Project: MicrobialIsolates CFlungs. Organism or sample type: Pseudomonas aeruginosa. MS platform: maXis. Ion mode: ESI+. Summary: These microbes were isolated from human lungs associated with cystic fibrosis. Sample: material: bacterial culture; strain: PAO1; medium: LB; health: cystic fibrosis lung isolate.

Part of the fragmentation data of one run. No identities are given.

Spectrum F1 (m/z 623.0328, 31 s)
(125.993 142) (274.929 120) (289.943 90) (331.954 230) (333.951 100) (351.959 92) (353.957 105) (393.971 289) (413.977 192) (415.970 231) (455.988 320) (475.994 340) (477.991 452) (540.007 665) (541.007 194) (558.015 450) (559.016 92) (623.031 1000)

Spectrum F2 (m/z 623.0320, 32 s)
(248.978 112) (287.950 121) (289.942 179) (311.949 94) (329.956 120) (331.952 201) (373.960 161) (393.972 239) (413.977 144) (415.972 114) (435.985 95) (455.984 197) (475.993 358) (477.990 291) (540.006 563) (541.009 105) (558.016 159) (623.031 1000)

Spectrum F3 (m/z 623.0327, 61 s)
(269.936 103) (287.947 106) (289.943 151) (311.948 123) (331.953 220) (351.961 120) (393.973 412) (395.967 98) (413.977 249) (415.972 142) (455.989 223) (457.982 119) (475.994 320) (477.990 412) (540.007 915) (541.011 112) (558.017 343) (623.031 1000)

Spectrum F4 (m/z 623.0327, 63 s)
(274.932 81) (289.942 99) (331.953 185) (349.963 89) (351.961 140) (371.968 91) (393.971 325) (413.976 236) (414.968 75) (415.969 241) (455.989 315) (457.987 89) (475.993 224) (477.988 426) (540.005 834) (541.010 88) (558.016 318) (623.032 1000)

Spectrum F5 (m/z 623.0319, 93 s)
(125.992 123) (269.936 118) (287.948 108) (289.944 173) (331.955 290) (333.951 108) (351.959 177) (352.939 112) (353.957 164) (393.972 322) (413.976 318) (415.971 179) (455.987 460) (475.993 473) (477.988 570) (540.006 969) (558.016 492) (623.031 1000)

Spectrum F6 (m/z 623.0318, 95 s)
(287.947 98) (289.943 109) (290.927 101) (291.941 101) (331.955 235) (351.958 162) (371.970 96) (373.968 115) (393.971 321) (413.974 273) (415.971 217) (455.986 244) (457.986 104) (475.994 332) (477.988 375) (540.005 1000) (558.015 354) (623.031 975)

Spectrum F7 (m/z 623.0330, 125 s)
(289.941 96) (290.926 79) (331.955 160) (351.960 130) (373.964 79) (393.971 300) (395.966 98) (413.977 119) (415.971 112) (416.962 89) (455.987 161) (457.981 117) (475.995 327) (477.989 375) (540.005 875) (541.005 87) (558.018 400) (623.031 1000)

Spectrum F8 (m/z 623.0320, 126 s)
(269.938 102) (287.949 114) (289.946 194) (290.931 100) (331.952 157) (351.958 115) (353.958 89) (393.970 329) (395.962 79) (413.976 188) (415.970 178) (455.988 294) (475.994 356) (477.988 338) (540.005 788) (541.012 126) (558.015 332) (623.031 1000)

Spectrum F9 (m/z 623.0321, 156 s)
(212.917 93) (287.948 129) (289.945 171) (291.936 101) (329.954 93) (331.953 173) (351.959 131) (393.970 305) (413.976 219) (415.972 181) (455.988 279) (475.993 319) (477.989 497) (478.987 121) (540.006 875) (541.004 106) (558.017 505) (623.030 1000)

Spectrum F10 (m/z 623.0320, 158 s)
(287.948 86) (289.943 130) (290.927 143) (311.950 87) (329.960 115) (331.955 180) (351.958 105) (373.966 93) (393.971 379) (413.977 207) (415.972 198) (455.984 323) (475.993 407) (477.989 554) (540.006 826) (541.007 101) (558.018 281) (623.031 1000)

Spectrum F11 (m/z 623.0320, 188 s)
(204.980 86) (269.937 105) (289.944 96) (290.925 80) (291.940 91) (331.953 260) (351.961 168) (371.969 87) (393.973 278) (413.977 197) (415.973 118) (455.985 257) (475.997 226) (477.990 433) (540.005 956) (541.007 109) (558.015 185) (623.032 1000)

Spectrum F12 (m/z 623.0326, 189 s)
(267.941 89) (269.937 94) (289.943 110) (290.927 141) (331.953 167) (351.962 182) (353.957 121) (393.972 363) (413.975 266) (415.974 232) (455.988 310) (457.983 93) (475.993 263) (477.989 345) (540.006 769) (541.010 111) (558.016 437) (623.030 1000)

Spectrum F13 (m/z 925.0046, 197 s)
(677.975 40) (789.995 54) (790.987 30) (922.010 1000) (923.012 307)

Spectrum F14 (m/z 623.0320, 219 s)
(289.944 160) (331.955 124) (333.950 103) (351.960 99) (393.972 269) (395.958 81) (413.981 147) (414.966 79) (415.970 205) (455.987 220) (457.980 80) (475.994 363) (477.988 471) (540.005 799) (541.008 124) (558.020 289) (559.023 80) (623.031 1000)

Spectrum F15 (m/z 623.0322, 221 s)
(267.944 86) (274.932 104) (289.942 112) (290.930 123) (331.953 140) (351.960 130) (373.964 96) (391.971 92) (393.971 399) (413.975 222) (415.974 140) (455.987 329) (475.993 316) (477.991 397) (478.985 101) (540.008 751) (558.017 336) (623.031 1000)

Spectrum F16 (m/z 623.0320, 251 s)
(269.940 133) (331.955 271) (351.962 191) (391.974 128) (393.971 346) (413.980 246) (415.971 198) (455.985 266) (457.982 144) (475.993 324) (477.990 441) (478.975 108) (494.001 101) (540.006 805) (541.005 164) (558.018 397) (559.017 98) (623.031 1000)

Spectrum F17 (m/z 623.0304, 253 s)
(229.925 101) (267.942 107) (289.943 109) (329.957 94) (331.952 284) (351.961 189) (353.961 107) (393.970 466) (395.966 153) (413.975 233) (415.973 248) (455.986 295) (475.991 448) (477.988 525) (540.006 821) (541.009 236) (558.016 286) (623.032 1000)

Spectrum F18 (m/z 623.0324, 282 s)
(289.945 157) (290.928 129) (291.938 112) (331.955 189) (349.963 155) (351.961 178) (352.946 132) (373.967 143) (393.969 367) (413.977 303) (415.971 257) (455.987 367) (475.993 304) (477.989 548) (540.006 1000) (541.008 174) (558.017 377) (623.031 995)

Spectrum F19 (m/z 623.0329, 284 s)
(289.945 155) (331.954 168) (333.950 144) (351.959 122) (353.954 132) (373.959 135) (393.972 292) (395.965 135) (413.976 208) (415.973 158) (455.988 294) (457.985 97) (475.992 320) (477.990 475) (540.005 1000) (541.013 127) (558.018 352) (623.030 815)

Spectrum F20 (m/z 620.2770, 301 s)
(269.939 216) (287.955 135) (289.944 207) (290.928 149) (331.954 331) (351.960 312) (352.943 130) (373.964 133) (393.970 350) (411.980 142) (413.977 215) (415.977 252) (455.987 335) (475.995 616) (477.990 556) (540.006 1000) (541.009 149) (558.017 511)

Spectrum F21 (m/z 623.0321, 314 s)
(287.948 136) (289.947 156) (291.938 108) (311.946 96) (331.955 179) (351.961 144) (353.956 105) (393.971 271) (413.977 173) (415.971 222) (455.988 296) (457.982 112) (475.992 352) (477.991 361) (540.007 850) (541.009 211) (558.018 388) (623.032 1000)

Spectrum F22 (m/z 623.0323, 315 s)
(269.940 107) (287.948 134) (289.943 154) (331.954 191) (333.950 179) (351.961 169) (353.956 120) (393.971 450) (413.974 305) (415.974 169) (455.986 317) (457.985 160) (475.996 299) (477.988 430) (540.007 1000) (541.008 155) (558.017 530) (623.031 790)

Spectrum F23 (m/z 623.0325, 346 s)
(269.938 107) (287.944 141) (289.943 152) (331.955 219) (351.958 146) (393.968 268) (413.978 206) (415.970 168) (416.958 91) (455.988 212) (457.987 121) (475.996 291) (477.987 431) (478.984 115) (540.006 876) (541.008 127) (558.017 346) (623.033 1000)

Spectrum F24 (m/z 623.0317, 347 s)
(125.992 109) (289.943 154) (290.927 115) (329.959 178) (331.952 189) (351.960 253) (373.962 194) (393.971 436) (413.977 301) (415.974 232) (455.982 246) (475.994 371) (477.990 456) (540.006 997) (541.011 121) (558.013 582) (559.021 102) (623.030 1000)

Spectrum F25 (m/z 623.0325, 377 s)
(186.961 90) (274.930 108) (287.948 87) (289.944 141) (290.927 117) (291.940 85) (331.955 124) (393.971 267) (413.976 189) (415.972 207) (455.987 286) (457.983 103) (475.996 369) (477.989 323) (540.008 822) (541.009 110) (558.015 304) (623.032 1000)

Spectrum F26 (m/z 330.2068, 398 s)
(158.060 82) (159.070 146) (172.077 115) (173.081 45) (175.062 205) (176.068 102) (184.077 163) (185.083 126) (196.081 73) (198.091 121) (210.091 41) (312.196 1000) (313.199 245) (314.203 53) (328.190 228) (330.207 45)

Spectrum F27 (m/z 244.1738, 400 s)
(120.044 6) (130.065 35) (145.050 6) (146.060 15) (158.061 31) (159.070 531) (160.073 170) (161.076 9) (172.077 405) (173.083 109) (174.089 14) (177.042 9) (184.076 21) (185.083 14) (186.091 26) (242.155 46) (244.173 1000)

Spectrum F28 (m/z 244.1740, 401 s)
(120.045 7) (130.065 38) (146.060 15) (158.060 28) (159.070 530) (160.073 171) (161.076 9) (172.077 410) (173.082 116) (174.088 15) (177.042 7) (184.076 16) (185.082 9) (186.091 23) (200.107 7) (242.154 25) (244.173 1000)

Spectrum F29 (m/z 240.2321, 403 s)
(130.062 72) (159.069 606) (168.081 137) (172.075 310) (184.076 1000) (185.084 435) (186.090 146) (198.091 86)

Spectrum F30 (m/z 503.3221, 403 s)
(159.066 35) (162.057 12) (186.094 13) (242.153 58) (244.170 1000) (245.173 187) (246.177 26) (258.147 15) (260.165 871) (261.167 152) (262.170 13)

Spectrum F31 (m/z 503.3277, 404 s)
(159.068 26) (162.054 19) (242.154 23) (244.171 1000) (245.173 153) (246.176 14) (260.165 639) (261.168 125) (262.170 11)

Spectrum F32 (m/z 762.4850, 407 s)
(244.169 444) (245.174 71) (260.165 1000) (261.168 248) (262.168 21) (503.329 46) (504.336 39) (519.320 33) (520.324 51)

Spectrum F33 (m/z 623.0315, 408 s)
(125.993 188) (204.978 125) (289.942 170) (292.922 118) (329.966 158) (331.956 187) (351.957 274) (352.955 117) (393.970 383) (413.971 215) (415.972 231) (455.986 341) (475.995 386) (477.988 262) (540.006 1000) (541.003 175) (558.019 387) (623.032 838)

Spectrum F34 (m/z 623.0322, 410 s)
(267.940 141) (289.945 117) (290.925 126) (311.952 111) (331.955 192) (333.956 94) (353.960 102) (373.965 116) (393.971 452) (413.976 190) (415.972 240) (455.991 291) (475.996 372) (477.989 281) (478.990 85) (540.005 698) (558.015 307) (623.032 1000)

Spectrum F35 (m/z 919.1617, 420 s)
(298.141 1000) (299.142 194) (789.985 151)

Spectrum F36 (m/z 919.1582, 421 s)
(298.141 1000) (299.143 334)

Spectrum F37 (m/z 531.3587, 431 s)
(159.069 21) (162.055 21) (256.170 14) (258.185 200) (259.189 37) (260.164 52) (274.181 1000) (275.183 102)

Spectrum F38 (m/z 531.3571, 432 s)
(159.068 23) (256.170 13) (258.185 191) (259.189 33) (260.165 49) (270.185 13) (274.181 1000) (275.184 123) (276.185 12)

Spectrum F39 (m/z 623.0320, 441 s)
(269.935 107) (289.944 120) (329.960 110) (331.955 261) (351.959 112) (352.943 94) (353.955 168) (393.970 288) (395.968 137) (413.978 220) (415.972 168) (455.989 252) (456.991 109) (475.996 255) (477.989 275) (540.008 635) (558.019 338) (623.031 1000)

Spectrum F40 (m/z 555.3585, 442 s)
(162.050 34) (172.077 29) (198.093 34) (268.170 77) (270.185 537) (271.189 129) (274.179 62) (286.180 1000) (287.182 163)

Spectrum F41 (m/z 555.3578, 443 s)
(268.166 37) (269.172 26) (270.185 621) (271.188 179) (274.181 22) (286.180 1000) (287.182 189)

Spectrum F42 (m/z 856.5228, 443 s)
(286.181 1000) (287.183 207) (288.186 25) (571.350 128) (572.356 49)

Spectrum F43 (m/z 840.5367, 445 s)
(270.185 215) (271.185 45) (286.180 1000) (287.183 287) (288.185 37) (308.162 32) (555.360 73) (556.358 35) (571.350 39) (572.357 43)

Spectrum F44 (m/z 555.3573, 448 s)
(159.067 46) (185.084 31) (186.093 35) (198.093 33) (270.185 1000) (271.187 248) (272.197 39) (286.180 867) (287.184 194) (288.184 54)

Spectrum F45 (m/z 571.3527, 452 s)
(162.054 29) (174.058 26) (184.079 27) (188.072 22) (198.096 25) (216.103 29) (270.186 1000) (271.189 208) (272.199 148) (273.204 60) (282.185 29) (284.203 94) (285.204 25) (286.182 359) (287.184 72) (288.192 26) (300.196 749) (301.199 163)

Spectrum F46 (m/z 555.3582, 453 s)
(159.068 22) (160.073 17) (174.054 19) (184.075 19) (185.084 55) (186.092 15) (198.096 22) (199.096 20) (270.186 1000) (271.189 210) (272.201 144) (273.203 63) (284.201 688) (285.204 157) (286.181 841) (287.183 183) (300.196 56)

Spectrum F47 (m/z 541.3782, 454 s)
(270.187 910) (271.190 195) (272.203 1000) (272.742 11) (273.205 174) (274.208 13)

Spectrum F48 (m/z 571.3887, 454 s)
(132.043 23) (172.076 46) (173.079 21) (174.057 44) (184.074 23) (202.086 26) (216.105 44) (270.186 506) (271.189 125) (272.201 629) (273.205 108) (282.183 35) (284.200 46) (286.181 27) (299.181 27) (300.196 1000) (301.201 232) (302.204 36)

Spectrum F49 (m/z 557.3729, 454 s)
(159.068 50) (160.074 27) (172.077 25) (184.076 16) (198.090 17) (270.185 394) (271.188 135) (272.202 981) (273.205 154) (274.211 24) (284.202 1000) (285.205 308) (286.181 348) (287.184 74) (288.196 333) (289.200 80) (292.166 18) (300.196 27)

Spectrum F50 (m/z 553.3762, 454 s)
(158.061 11) (159.067 26) (160.076 14) (172.075 38) (270.186 392) (271.190 66) (272.201 415) (273.205 47) (284.202 1000) (285.203 173) (286.180 147) (287.181 22) (288.196 68)

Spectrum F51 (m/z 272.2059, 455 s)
(130.066 22) (146.060 16) (158.060 20) (159.070 524) (160.073 173) (168.081 41) (172.077 444) (173.083 149) (174.088 15) (184.077 329) (185.083 214) (186.091 129) (187.094 14) (198.092 21) (200.106 10) (214.123 13) (270.187 650) (272.205 1000)

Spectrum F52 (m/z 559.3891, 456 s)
(159.067 14) (270.186 234) (271.189 49) (272.202 1000) (273.205 183) (274.208 16) (288.197 860) (289.200 137) (290.203 15)

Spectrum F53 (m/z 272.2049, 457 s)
(130.065 16) (158.060 14) (159.069 490) (160.073 110) (161.076 8) (168.081 18) (172.077 331) (173.082 90) (174.088 9) (184.076 151) (185.083 98) (186.090 77) (187.094 8) (198.091 9) (200.106 7) (214.122 9) (270.186 412) (272.204 1000)

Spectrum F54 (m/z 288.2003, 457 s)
(130.065 17) (144.045 49) (158.060 47) (159.069 562) (160.072 86) (162.056 193) (163.058 16) (172.076 218) (173.082 40) (175.063 50) (176.069 15) (186.092 245) (187.095 28) (200.108 35) (214.123 39) (242.154 18) (270.186 32) (288.199 1000)

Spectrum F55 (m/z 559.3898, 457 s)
(159.068 15) (270.186 241) (271.189 59) (272.202 1000) (273.205 208) (274.208 20) (288.197 921) (289.200 138) (290.201 15)

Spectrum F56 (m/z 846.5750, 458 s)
(270.185 99) (271.188 38) (272.202 369) (273.205 70) (288.197 1000) (289.200 175) (290.202 23) (559.389 51) (560.391 19) (575.385 74) (576.388 32)

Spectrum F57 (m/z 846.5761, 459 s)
(159.067 12) (270.185 125) (271.188 20) (272.201 368) (273.204 77) (288.196 1000) (289.199 233) (290.202 36) (559.388 43) (560.392 14) (575.385 92) (576.388 31)

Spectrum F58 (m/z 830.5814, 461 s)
(270.185 249) (271.188 61) (272.201 1000) (273.204 184) (274.206 39) (288.196 651) (289.198 133) (541.373 14) (543.390 17) (557.377 13) (558.386 16) (559.389 64) (560.395 37)

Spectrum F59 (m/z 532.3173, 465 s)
(244.178 63) (260.162 110) (270.184 166) (271.185 45) (272.202 1000) (273.204 157) (353.262 85) (514.314 48) (532.319 50)

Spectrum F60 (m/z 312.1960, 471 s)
(146.059 37) (158.058 126) (159.069 139) (160.074 38) (162.058 52) (172.076 41) (177.044 38) (183.069 68) (184.076 414) (185.082 111) (188.071 65) (196.076 118) (198.090 54) (210.093 38) (211.095 41) (224.108 47) (238.122 58) (312.196 1000)
